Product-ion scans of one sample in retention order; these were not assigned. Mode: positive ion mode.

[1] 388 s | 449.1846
117.0406 = 2;
146.9620 = 11;
164.9301 = 4;
210.8300 = 2;
212.9331 = 2;
242.9565 = 100;
313.2303 = 4;
361.0762 = 3;
389.2974 = 3;
393.0811 = 3;
403.3242 = 3;
412.2804 = 2;
413.3298 = 5;
417.1072 = 34;
430.3076 = 5;
431.3060 = 19;
440.2390 = 3

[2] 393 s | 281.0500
111.0886 = 5;
126.8403 = 6;
137.1268 = 7;
140.0706 = 4;
141.0586 = 5;
149.1842 = 5;
151.0144 = 4;
153.1262 = 5;
155.0776 = 7;
167.1344 = 4;
169.1229 = 4;
205.2531 = 16;
206.2084 = 12;
207.1407 = 25;
221.2626 = 12;
253.1190 = 4;
263.1210 = 100;
263.9055 = 8

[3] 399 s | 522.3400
104.1070 = 4;
184.0733 = 100;
185.0770 = 38;
186.0777 = 29;
457.4053 = 3;
458.4073 = 8;
468.3915 = 4;
486.4021 = 5;
504.3363 = 3;
504.4142 = 3

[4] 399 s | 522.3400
183.9877 = 74;
184.9611 = 36;
185.9739 = 22;
457.3071 = 5;
458.3909 = 5;
467.2858 = 4;
468.3698 = 4;
485.3459 = 9;
486.3228 = 9;
502.1759 = 4;
503.4312 = 14;
504.2595 = 100

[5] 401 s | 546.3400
104.1069 = 45;
105.1103 = 13;
184.0735 = 100;
185.0771 = 36;
186.0779 = 23;
528.3351 = 11;
546.3469 = 43

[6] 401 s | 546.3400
184.0249 = 38;
185.0227 = 13;
186.1072 = 5;
526.4567 = 4;
527.3356 = 100;
528.2947 = 96;
529.3176 = 19

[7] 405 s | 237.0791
103.9989 = 90;
105.0606 = 7;
107.1173 = 8;
109.0883 = 7;
119.1205 = 7;
123.0957 = 18;
139.0125 = 11;
141.0100 = 7;
144.0121 = 7;
159.0937 = 5;
169.0052 = 5;
171.2000 = 13;
172.2245 = 11;
177.1652 = 14;
179.1651 = 31;
191.1046 = 10;
219.1713 = 100;
220.1026 = 14

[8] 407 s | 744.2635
281.1164 = 3;
282.1239 = 1;
295.1323 = 2;
296.1399 = 38;
297.1446 = 2;
328.1121 = 35;
329.1152 = 2;
392.0836 = 7;
744.2641 = 100

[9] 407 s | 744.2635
280.0573 = 17;
281.0769 = 25;
295.2269 = 4;
296.0985 = 100;
314.0585 = 4;
328.0823 = 40;
392.0237 = 22

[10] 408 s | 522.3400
104.1069 = 45;
105.1102 = 14;
184.0735 = 100;
185.0770 = 41;
186.0778 = 26;
339.2820 = 2;
504.3353 = 13;
522.3463 = 30

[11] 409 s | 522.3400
184.0235 = 24;
185.0533 = 11;
186.0179 = 6;
502.3460 = 5;
503.3551 = 26;
504.3123 = 100

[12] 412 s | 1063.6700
104.1069 = 89;
105.1102 = 6;
125.0000 = 3;
146.9820 = 3;
184.0734 = 100;
258.1103 = 2;
337.2759 = 2;
483.2484 = 30;
484.2524 = 38;
485.2545 = 19;
502.3296 = 8;
520.3403 = 45;
526.3301 = 8;
542.3221 = 8;
543.3260 = 12;
544.3395 = 46

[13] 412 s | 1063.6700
483.2914 = 7;
484.2513 = 9;
485.2802 = 5;
502.4061 = 13;
520.3116 = 62;
526.2930 = 12;
534.2986 = 6;
542.2808 = 31;
543.3284 = 46;
544.3080 = 100;
558.3589 = 7;
623.3630 = 15;
624.4678 = 3;
647.4012 = 18

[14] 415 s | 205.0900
121.1017 = 7;
135.1174 = 6;
141.8501 = 4;
205.0861 = 100

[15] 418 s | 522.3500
104.1069 = 40;
105.1102 = 15;
167.9801 = 5;
184.0735 = 100;
185.0771 = 41;
186.0779 = 27;
461.2044 = 20;
504.3352 = 12;
522.3462 = 28

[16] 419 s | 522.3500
184.0396 = 16;
185.0491 = 8;
186.0391 = 5;
461.2504 = 13;
502.3419 = 4;
503.3659 = 6;
504.3436 = 100

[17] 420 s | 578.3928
147.0095 = 17;
164.9998 = 20;
183.1995 = 7;
211.1528 = 8;
245.2150 = 5;
279.1968 = 11;
349.2639 = 12;
355.2056 = 6;
403.3198 = 7;
404.3642 = 5;
421.2679 = 6;
520.2945 = 54;
535.3154 = 5;
541.4542 = 16;
542.3738 = 14;
559.4152 = 100;
560.3904 = 66;
561.3898 = 17

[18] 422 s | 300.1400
123.0223 = 14;
152.1100 = 16;
156.1218 = 12;
167.1189 = 70;
181.1816 = 22;
205.2240 = 46;
221.0395 = 10;
223.2725 = 28;
226.2621 = 10;
229.0787 = 9;
239.1506 = 37;
240.1164 = 100;
242.1394 = 19;
244.1359 = 29;
245.2757 = 10;
252.2898 = 84;
255.2821 = 20;
258.2954 = 57

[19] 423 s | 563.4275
147.0473 = 2;
247.1671 = 10;
283.1882 = 4;
339.2508 = 100;
563.4286 = 37

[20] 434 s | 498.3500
104.1070 = 4;
184.0734 = 100;
185.0770 = 42;
186.0777 = 34;
480.3349 = 3;
498.3466 = 6

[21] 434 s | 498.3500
124.9713 = 2;
183.9908 = 96;
184.9971 = 41;
185.9913 = 25;
478.3231 = 5;
479.3113 = 41;
480.2726 = 100

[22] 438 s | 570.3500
104.1069 = 52;
124.9999 = 3;
146.9820 = 3;
184.0735 = 100;
258.1104 = 2;
510.2679 = 11;
511.2702 = 11;
552.3452 = 7;
570.3553 = 10

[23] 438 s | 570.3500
184.0252 = 19;
371.2307 = 7;
510.2785 = 14;
511.2517 = 9;
552.3096 = 100;
553.4009 = 14

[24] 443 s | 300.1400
146.1237 = 6;
176.0868 = 6;
181.1048 = 5;
184.1767 = 15;
198.0549 = 5;
204.2001 = 10;
225.1832 = 5;
230.7935 = 5;
232.1007 = 6;
240.1033 = 5;
254.2523 = 12;
257.2222 = 10;
264.2694 = 29;
265.3037 = 14;
266.0020 = 6;
282.1111 = 100;
283.2654 = 61;
284.3072 = 7

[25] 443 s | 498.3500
104.1068 = 12;
105.1101 = 5;
184.0734 = 100;
185.0771 = 41;
186.0778 = 32;
480.3356 = 5;
498.3461 = 22

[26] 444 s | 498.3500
183.9628 = 46;
184.9817 = 22;
185.9624 = 17;
478.2663 = 4;
479.3391 = 4;
480.2732 = 100;
481.3918 = 3

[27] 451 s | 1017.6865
104.1069 = 15;
124.9999 = 3;
184.0734 = 100;
478.3300 = 4;
496.3404 = 28;
522.3561 = 7

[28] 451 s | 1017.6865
478.2912 = 19;
496.2990 = 100;
504.2944 = 13;
510.3163 = 7;
522.2777 = 100;
536.3051 = 6;
625.4932 = 29;
679.3058 = 6;
958.6447 = 2

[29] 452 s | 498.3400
104.1068 = 44;
105.1101 = 14;
184.0733 = 100;
185.0769 = 39;
186.0777 = 31;
315.2796 = 2;
480.3347 = 13;
498.3457 = 33

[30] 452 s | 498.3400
104.0691 = 7;
105.0707 = 3;
184.0757 = 27;
185.0711 = 11;
186.0738 = 6;
478.3949 = 4;
479.3500 = 49;
480.3464 = 100

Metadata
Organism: Homo sapiens
Acquired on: LTQ Velos ETD
This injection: clinical group: undiagnosed disease network participant (proband or relative); material: blood plasma; method: LC-MS/MS lipidomics, positive mode
Dataset: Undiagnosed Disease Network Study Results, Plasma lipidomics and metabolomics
